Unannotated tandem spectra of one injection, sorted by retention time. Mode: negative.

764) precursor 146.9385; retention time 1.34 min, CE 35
weak (up to 25%) | 129.0188
strong (over 25%) | 61.9881

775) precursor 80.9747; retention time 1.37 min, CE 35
strong (over 25%) | 62.4119	60.3129	61.3486

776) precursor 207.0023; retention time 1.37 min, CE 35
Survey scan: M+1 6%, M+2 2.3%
weak (up to 25%) | 162.9826	118.9926	127.8698	75.0030	101.9405	125.8727	122.0242	162.8388	73.9456	87.9249	117.9354	145.9305	87.0831	102.9057	109.9430	103.1274
strong (over 25%) | 61.9881

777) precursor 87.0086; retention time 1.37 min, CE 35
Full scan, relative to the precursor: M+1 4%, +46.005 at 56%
strong (over 25%) | 86.7483

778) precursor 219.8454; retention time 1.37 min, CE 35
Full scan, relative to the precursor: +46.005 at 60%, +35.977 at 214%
strong (over 25%) | 96.9691	129.8665	78.9586	159.1210	191.7984	50.9078	166.9028	125.1427

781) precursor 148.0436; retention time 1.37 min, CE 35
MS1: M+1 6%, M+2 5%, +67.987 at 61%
strong (over 25%) | 67.3070	118.0073	139.3451	85.2445	68.0682	104.7872	62.9848	51.3106	75.8626	53.5112	83.7282	85.7717

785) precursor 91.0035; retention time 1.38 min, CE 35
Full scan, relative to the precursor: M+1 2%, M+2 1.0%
strong (over 25%) | 55.7196

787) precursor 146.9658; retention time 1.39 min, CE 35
weak (up to 25%) | 129.0188
strong (over 25%) | 61.9880

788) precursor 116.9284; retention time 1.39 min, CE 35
weak (up to 25%) | 73.0290
strong (over 25%) | 99.9255	116.9282

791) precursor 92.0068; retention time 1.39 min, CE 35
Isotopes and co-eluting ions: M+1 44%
strong (over 25%) | 88.7201	73.5169	65.2769	71.8273	85.2874

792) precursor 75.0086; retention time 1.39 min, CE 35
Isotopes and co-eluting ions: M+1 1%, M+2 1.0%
weak (up to 25%) | 50.2940	53.9896	55.7568	59.0067
strong (over 25%) | 75.0084

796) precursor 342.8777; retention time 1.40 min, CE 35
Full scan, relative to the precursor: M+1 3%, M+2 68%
weak (up to 25%) | 201.8348	61.9879	184.8762	322.6723	122.0240	220.8452	119.0990
strong (over 25%) | 219.8452

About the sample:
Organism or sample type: Vibrio cholerae
Instrument: Thermo Fusion Orbitrap
Strain: N16961 background
Material: bacterial cells
Method: rp neg
Sample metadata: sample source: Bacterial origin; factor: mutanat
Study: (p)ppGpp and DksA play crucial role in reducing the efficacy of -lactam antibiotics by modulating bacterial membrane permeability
